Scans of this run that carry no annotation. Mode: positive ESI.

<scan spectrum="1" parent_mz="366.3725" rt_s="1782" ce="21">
<mz>366.3734 279.8654 267.1606 245.8786 240.2727 203.0826 202.0775 165.0887 155.1518 142.1286 137.0041 100.0889 93.9798</mz>
<intensity>3872 1489 1476 1351 1333 1820 10000 1401 1285 1355 1434 1335 1791</intensity>
</scan>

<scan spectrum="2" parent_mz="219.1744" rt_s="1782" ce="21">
<mz>219.1742 202.0776 62.0728 56.0665 54.9779 53.9352</mz>
<intensity>10000 3264 537 588 612 535</intensity>
</scan>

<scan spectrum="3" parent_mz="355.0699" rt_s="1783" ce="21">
<mz>355.0699 234.0488 213.9237 203.0847 202.0772 126.9849 120.1523 73.0469 53.0048</mz>
<intensity>10000 757 908 818 4143 733 779 1704 988</intensity>
</scan>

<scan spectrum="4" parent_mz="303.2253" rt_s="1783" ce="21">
<mz>236.1236 202.0772 137.8885 124.1615 116.9022 102.1276 85.0885 64.9752 56.9212</mz>
<intensity>1738 10000 1768 1935 1776 4788 1694 1566 1501</intensity>
</scan>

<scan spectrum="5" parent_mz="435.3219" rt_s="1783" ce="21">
<mz>423.3298 379.0412 372.6757 202.0778 178.8875 108.8849 56.0594 54.9632</mz>
<intensity>1932 2180 1920 10000 1962 1871 1754 2058</intensity>
</scan>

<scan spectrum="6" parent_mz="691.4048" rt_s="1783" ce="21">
<mz>501.3167 395.3365 244.0712 231.1092 202.0778 200.2250 148.9241 148.9157 77.0859</mz>
<intensity>2378 2581 2659 3040 10000 2131 2112 2360 2064</intensity>
</scan>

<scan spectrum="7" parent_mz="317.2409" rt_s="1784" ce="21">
<mz>299.1618 297.0047 203.0845 202.0778 159.0502 102.1277</mz>
<intensity>1630 1901 1450 10000 1548 9092</intensity>
</scan>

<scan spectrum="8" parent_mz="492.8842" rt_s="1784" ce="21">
<mz>492.8844 459.7982 453.2939 425.7909 377.0560 247.8765 208.9291 186.0625 158.9639 102.1278</mz>
<intensity>1437 796 756 840 794 663 756 725 1782 10000</intensity>
</scan>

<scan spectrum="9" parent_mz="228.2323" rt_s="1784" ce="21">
<mz>228.2323 203.0873 202.0781 128.1387 99.0067</mz>
<intensity>10000 778 4458 552 635</intensity>
</scan>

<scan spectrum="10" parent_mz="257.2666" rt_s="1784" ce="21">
<mz>257.2671 235.9839 223.7560 203.0853 202.0780 133.0456 81.9545</mz>
<intensity>10000 946 896 1449 5610 912 877</intensity>
</scan>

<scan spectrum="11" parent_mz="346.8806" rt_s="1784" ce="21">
<mz>275.7549 245.2970 202.0778 179.0669 169.9311 164.2020 80.9479</mz>
<intensity>1418 1292 10000 1254 1479 1501 2338</intensity>
</scan>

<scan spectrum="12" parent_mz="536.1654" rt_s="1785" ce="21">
<mz>536.1631 444.2803 283.3362 278.2544 267.8838 251.0392 194.9517</mz>
<intensity>10000 3162 2603 3042 2778 2812 3000</intensity>
</scan>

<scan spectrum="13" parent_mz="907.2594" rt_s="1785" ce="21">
<mz>814.8917 518.7159 476.7188 355.0725 310.7142 112.8854 102.0838</mz>
<intensity>8188 8687 9653 8706 9043 8491 10000</intensity>
</scan>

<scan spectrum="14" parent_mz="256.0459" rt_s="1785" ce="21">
<mz>256.0461 238.2336 203.0860 194.0092 92.9345 51.9731</mz>
<intensity>10000 781 6402 6902 900 788</intensity>
</scan>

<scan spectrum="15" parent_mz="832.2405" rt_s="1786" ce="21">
<mz>832.2400 823.2894 546.0547 542.0001 503.1039 465.0362 415.0356 359.0281 355.0708 299.0610 281.0508 221.0842 149.0448</mz>
<intensity>10000 581 585 476 720 531 972 974 4897 941 500 1001 664</intensity>
</scan>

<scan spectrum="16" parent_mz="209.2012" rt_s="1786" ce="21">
<mz>209.2012 50.9253</mz>
<intensity>10000 203</intensity>
</scan>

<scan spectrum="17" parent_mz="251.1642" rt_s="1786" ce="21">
<mz>251.1640 233.2322 199.0414 124.0445 98.9839 74.9549 55.0320</mz>
<intensity>10000 1504 1388 1372 1747 1267 1483</intensity>
</scan>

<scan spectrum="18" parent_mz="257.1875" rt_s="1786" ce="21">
<mz>257.1877 100.9553 89.8900</mz>
<intensity>10000 947 855</intensity>
</scan>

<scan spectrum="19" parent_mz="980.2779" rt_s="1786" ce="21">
<mz>461.0631 381.2576 358.1512 305.7626 292.1236</mz>
<intensity>9316 9438 10000 9614 9126</intensity>
</scan>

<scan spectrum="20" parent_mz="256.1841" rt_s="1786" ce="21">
<mz>256.1841 244.8424 209.9383 203.0853 198.1289 194.0094 91.0200</mz>
<intensity>10000 141 150 1315 165 835 147</intensity>
</scan>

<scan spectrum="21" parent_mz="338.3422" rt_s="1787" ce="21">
<mz>338.3417 291.7928 284.7668 97.8522 95.0862 62.8942 54.0773</mz>
<intensity>10000 1394 1377 1277 1268 1261 1218</intensity>
</scan>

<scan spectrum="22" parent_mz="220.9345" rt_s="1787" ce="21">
<mz>220.9350 203.0849 157.1480 90.9768 89.0920</mz>
<intensity>2872 10000 2005 8087 1984</intensity>
</scan>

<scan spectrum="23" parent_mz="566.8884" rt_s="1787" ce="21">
<mz>539.3350 430.8585 285.7894 205.2531 171.9375</mz>
<intensity>8833 8120 10000 9683 8623</intensity>
</scan>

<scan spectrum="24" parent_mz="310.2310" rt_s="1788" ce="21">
<mz>310.2299 226.8949 207.1854 202.0897 128.9957 125.1073 74.8846 65.0751</mz>
<intensity>10000 1818 4998 2688 1891 2324 1821 1617</intensity>
</scan>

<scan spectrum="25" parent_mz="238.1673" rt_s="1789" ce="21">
<mz>238.1670 223.1448 202.0665 132.0890 131.0858 54.0329</mz>
<intensity>10000 723 1316 2003 1727 537</intensity>
</scan>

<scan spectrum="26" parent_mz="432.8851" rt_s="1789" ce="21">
<mz>432.8828 312.2538 131.0512 112.9772 89.8612 72.9262</mz>
<intensity>10000 9028 8208 8843 8057 8457</intensity>
</scan>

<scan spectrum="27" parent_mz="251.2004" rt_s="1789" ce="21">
<mz>251.2009 229.0042 223.0757 202.0899 162.8182 138.1432 113.8775</mz>
<intensity>10000 4430 6886 4831 3223 2808 2788</intensity>
</scan>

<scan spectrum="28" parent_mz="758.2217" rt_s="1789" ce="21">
<mz>758.2214 652.5299 503.1062 429.0899 415.0364 359.0286 355.0706 344.9767 341.0179 299.0623 281.0512 239.0951 225.0426 221.0845 167.0555 149.0452 111.0955</mz>
<intensity>10000 244 939 1203 1976 1770 1230 297 579 3110 1046 510 451 544 549 954 285</intensity>
</scan>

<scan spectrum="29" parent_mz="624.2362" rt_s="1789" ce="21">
<mz>624.2340 295.1020 239.0951 225.0426 221.0846 176.0644 150.9900 76.9070</mz>
<intensity>10000 5869 5879 5625 5698 4065 3503 3938</intensity>
</scan>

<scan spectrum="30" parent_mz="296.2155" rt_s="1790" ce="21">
<mz>296.2151 207.1853 203.0850 153.0779 125.1075 94.9929 90.9768</mz>
<intensity>10000 3401 3127 511 1471 511 1315</intensity>
</scan>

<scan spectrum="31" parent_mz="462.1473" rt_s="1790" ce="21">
<mz>393.1615 203.0853 187.0551 172.8420 110.9506 82.0849 75.0044</mz>
<intensity>1343 10000 1417 1398 1294 1268 1389</intensity>
</scan>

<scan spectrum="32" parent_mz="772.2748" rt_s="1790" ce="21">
<mz>755.5789 747.4138 509.6111 379.3070 356.7178 353.8651 252.0649 225.9910 202.0899 144.1642 94.0660</mz>
<intensity>6494 6387 5825 6489 6724 5737 6089 6875 10000 5854 5439</intensity>
</scan>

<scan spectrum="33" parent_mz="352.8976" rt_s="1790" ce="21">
<mz>283.2367 240.2883 211.2252 80.9480</mz>
<intensity>10000 9512 9116 8799</intensity>
</scan>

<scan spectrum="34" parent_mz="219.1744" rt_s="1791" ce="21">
<mz>219.1744 177.0909 138.1307 131.9203 88.1162 83.0645 66.0416</mz>
<intensity>10000 895 743 791 690 744 657</intensity>
</scan>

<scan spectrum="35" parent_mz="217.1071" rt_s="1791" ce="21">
<mz>217.1060 189.1808 173.0808 155.0704 113.8814</mz>
<intensity>10000 674 2119 1754 656</intensity>
</scan>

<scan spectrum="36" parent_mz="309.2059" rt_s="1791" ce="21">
<mz>309.2048 231.5000 200.4604 140.5957 137.7967 124.4961 124.0494 87.4128 76.2209 63.1045 57.2307</mz>
<intensity>10000 8179 6831 6021 7148 6958 6138 7173 6509 6934 6699</intensity>
</scan>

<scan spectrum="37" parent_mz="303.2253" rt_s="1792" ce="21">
<mz>242.9413 236.1651 177.0846 120.0120 102.1276 52.0279</mz>
<intensity>3030 3035 2913 2720 10000 2732</intensity>
</scan>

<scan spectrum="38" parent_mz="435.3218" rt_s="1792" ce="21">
<mz>370.7439 330.3062 101.9560 89.0954 71.9811 66.0178</mz>
<intensity>8647 7832 8550 8740 9287 10000</intensity>
</scan>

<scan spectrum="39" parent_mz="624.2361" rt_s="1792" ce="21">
<mz>317.9627 275.2884 183.9671 153.0556 78.0745</mz>
<intensity>10000 7935 9644 9209 7627</intensity>
</scan>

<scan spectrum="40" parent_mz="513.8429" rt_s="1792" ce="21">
<mz>453.1135 389.2592 372.8283 162.8651 139.1625 136.9296 95.0106</mz>
<intensity>8374 7983 8853 8413 7290 10000 7974</intensity>
</scan>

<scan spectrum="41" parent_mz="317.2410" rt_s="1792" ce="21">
<mz>315.0417 280.8417 278.9426 214.1616 102.9769 102.1277 94.9951 66.0911</mz>
<intensity>2673 2477 2954 2539 2708 10000 2910 2637</intensity>
</scan>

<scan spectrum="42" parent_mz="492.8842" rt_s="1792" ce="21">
<mz>492.8802 187.2069 158.9641 102.1277</mz>
<intensity>842 864 1982 10000</intensity>
</scan>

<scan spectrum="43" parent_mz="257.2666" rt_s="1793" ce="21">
<mz>257.2670 252.1068 213.0356 156.8989 155.1575 110.0497</mz>
<intensity>10000 867 961 955 869 854</intensity>
</scan>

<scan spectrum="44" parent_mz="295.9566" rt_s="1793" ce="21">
<mz>207.1855 171.8802 125.1075 97.0755 90.9767 68.9913 68.0639 60.0928</mz>
<intensity>10000 1674 4919 1644 3968 1523 1473 2021</intensity>
</scan>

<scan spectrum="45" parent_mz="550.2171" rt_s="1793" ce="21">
<mz>171.8666 156.8937 69.8820 60.8896</mz>
<intensity>8862 10000 9053 9443</intensity>
</scan>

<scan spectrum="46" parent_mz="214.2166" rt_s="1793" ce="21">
<mz>214.2165 158.0271 154.1592 141.0006 140.9939 65.9910</mz>
<intensity>10000 3904 3093 3772 801 879</intensity>
</scan>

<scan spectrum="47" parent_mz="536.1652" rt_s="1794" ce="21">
<mz>536.1647 299.0621 225.9137 211.0964 203.0856 92.9431</mz>
<intensity>4141 2607 1145 1209 10000 1353</intensity>
</scan>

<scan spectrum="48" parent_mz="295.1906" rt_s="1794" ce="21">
<mz>295.1898 270.7558 239.1281 196.9457 158.9641 93.0027 90.9767 65.9051 59.9907</mz>
<intensity>7407 2549 2399 2344 4324 2334 10000 2234 1906</intensity>
</scan>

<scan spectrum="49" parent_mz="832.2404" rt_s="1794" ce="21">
<mz>832.2411 734.0281 462.6781 429.0886 359.0291 355.0704 299.0618 281.0504 221.0848 203.0853</mz>
<intensity>10000 563 494 709 500 4568 2058 534 972 3462</intensity>
</scan>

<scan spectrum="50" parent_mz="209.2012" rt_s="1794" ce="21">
<mz>209.2012 203.0850 149.0232</mz>
<intensity>10000 1066 463</intensity>
</scan>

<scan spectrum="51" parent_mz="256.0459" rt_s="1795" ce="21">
<mz>256.0458 203.0848 202.0774 194.0092 78.0113 67.0208</mz>
<intensity>10000 1652 5480 7083 1015 971</intensity>
</scan>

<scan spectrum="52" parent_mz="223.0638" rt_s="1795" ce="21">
<mz>223.0641 202.0777 149.0231 137.8606 102.0870 63.9553 56.0836</mz>
<intensity>8506 10000 1688 1783 1326 1501 1454</intensity>
</scan>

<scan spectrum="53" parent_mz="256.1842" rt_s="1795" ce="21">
<mz>256.1843 203.0838 202.0779 197.0174 194.0094 95.8665</mz>
<intensity>10000 159 1021 180 1396 157</intensity>
</scan>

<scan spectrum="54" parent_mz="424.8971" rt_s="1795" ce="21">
<mz>424.8966 288.9232 280.9326 227.1705 202.0780 200.1977 166.0370 158.9641 63.9751</mz>
<intensity>5161 2369 1486 1561 10000 1484 1826 6436 1630</intensity>
</scan>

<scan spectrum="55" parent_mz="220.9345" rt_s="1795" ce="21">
<mz>220.9356 213.1718 202.0778 165.0548 95.9548 90.9768 88.1087</mz>
<intensity>2306 1914 10000 2133 2304 7414 1696</intensity>
</scan>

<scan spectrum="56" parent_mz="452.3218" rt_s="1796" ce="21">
<mz>393.8934 259.8513 202.0780 162.9674 122.8919 112.0883</mz>
<intensity>2130 2527 10000 2109 2394 2018</intensity>
</scan>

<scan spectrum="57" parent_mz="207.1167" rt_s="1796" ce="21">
<mz>207.1167 202.0777 125.1175 125.1075 88.8779</mz>
<intensity>2898 10000 1505 2571 1527</intensity>
</scan>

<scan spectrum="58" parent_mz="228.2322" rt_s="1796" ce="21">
<mz>228.2320 202.0777 134.9846 81.0543 75.0110</mz>
<intensity>10000 4719 628 618 606</intensity>
</scan>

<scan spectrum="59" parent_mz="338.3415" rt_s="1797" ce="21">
<mz>338.3416 202.0776 103.8496 99.0979 87.8877 79.8901 57.0591</mz>
<intensity>10000 6587 1116 1249 1201 1186 1069</intensity>
</scan>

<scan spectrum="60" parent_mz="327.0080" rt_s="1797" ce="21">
<mz>314.8464 238.9855 202.0776 199.8767</mz>
<intensity>2040 1823 10000 1981</intensity>
</scan>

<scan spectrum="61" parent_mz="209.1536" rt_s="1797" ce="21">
<mz>209.1534 203.0835 202.0778 149.0231 111.0578</mz>
<intensity>7879 1629 10000 1856 1322</intensity>
</scan>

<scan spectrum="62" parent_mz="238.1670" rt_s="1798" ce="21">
<mz>238.1669 132.0889 131.0855</mz>
<intensity>10000 2194 1509</intensity>
</scan>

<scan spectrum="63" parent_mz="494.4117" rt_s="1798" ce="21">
<mz>482.2377 315.0665 295.9268 212.0494 94.0050 90.0124 61.9371 55.8922</mz>
<intensity>10000 9111 8604 7891 9507 8291 9326 8306</intensity>
</scan>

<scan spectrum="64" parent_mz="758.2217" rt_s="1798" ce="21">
<mz>758.2214 503.1071 438.5196 429.0883 425.2754 415.0356 359.0282 355.0703 344.9767 341.0186 299.0620 281.0508 239.0947 234.2167 225.0438 221.0844 178.9288 149.0447</mz>
<intensity>10000 1082 256 1416 258 1316 1508 1107 277 421 3379 1484 655 288 331 599 260 704</intensity>
</scan>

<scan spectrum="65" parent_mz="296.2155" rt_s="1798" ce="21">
<mz>296.2154 207.1854 125.1073</mz>
<intensity>10000 5928 2173</intensity>
</scan>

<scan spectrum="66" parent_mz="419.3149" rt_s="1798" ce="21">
<mz>408.2202 334.9247 149.0233 102.8591 93.9334 73.9215 63.0071</mz>
<intensity>9585 10000 8945 9634 9395 9517 9268</intensity>
</scan>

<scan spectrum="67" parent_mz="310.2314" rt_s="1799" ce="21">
<mz>310.2318 300.8150 277.8015 207.1858 89.8848</mz>
<intensity>10000 1890 1727 4409 1504</intensity>
</scan>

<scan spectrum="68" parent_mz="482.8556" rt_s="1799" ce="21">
<mz>479.3564 369.9861 364.6856 348.3232 346.8851 283.0710 203.0851 80.9478 54.9206 54.8946</mz>
<intensity>1270 1219 1289 1390 1469 1255 10000 1578 1356 1232</intensity>
</scan>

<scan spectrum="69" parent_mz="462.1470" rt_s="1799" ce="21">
<mz>420.2949 323.9618 247.0233 84.0089 55.0594</mz>
<intensity>10000 8579 9146 7856 8667</intensity>
</scan>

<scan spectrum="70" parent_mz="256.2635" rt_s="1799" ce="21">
<mz>256.2634 202.0654 194.0096</mz>
<intensity>10000 147 1006</intensity>
</scan>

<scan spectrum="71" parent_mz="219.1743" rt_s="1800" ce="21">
<mz>219.1741 146.8244 72.9483 66.9795</mz>
<intensity>10000 566 619 713</intensity>
</scan>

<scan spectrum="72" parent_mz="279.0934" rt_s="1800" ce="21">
<mz>279.0934 167.0341 149.0233 57.0698</mz>
<intensity>8618 2319 10000 1123</intensity>
</scan>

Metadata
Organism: Homo sapiens; human cytomegalovirus
Mass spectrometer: Thermo Orbitrap Exploris 240
Preparation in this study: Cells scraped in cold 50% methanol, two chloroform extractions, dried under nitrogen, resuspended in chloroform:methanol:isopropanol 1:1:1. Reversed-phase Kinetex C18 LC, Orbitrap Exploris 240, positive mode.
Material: cultured primary fibroblast cells
Strain: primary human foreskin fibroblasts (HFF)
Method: positive mode, reversed phase C18
Treatment: HCMV infection with vehicle (water)
Time: 72 hours post infection
Data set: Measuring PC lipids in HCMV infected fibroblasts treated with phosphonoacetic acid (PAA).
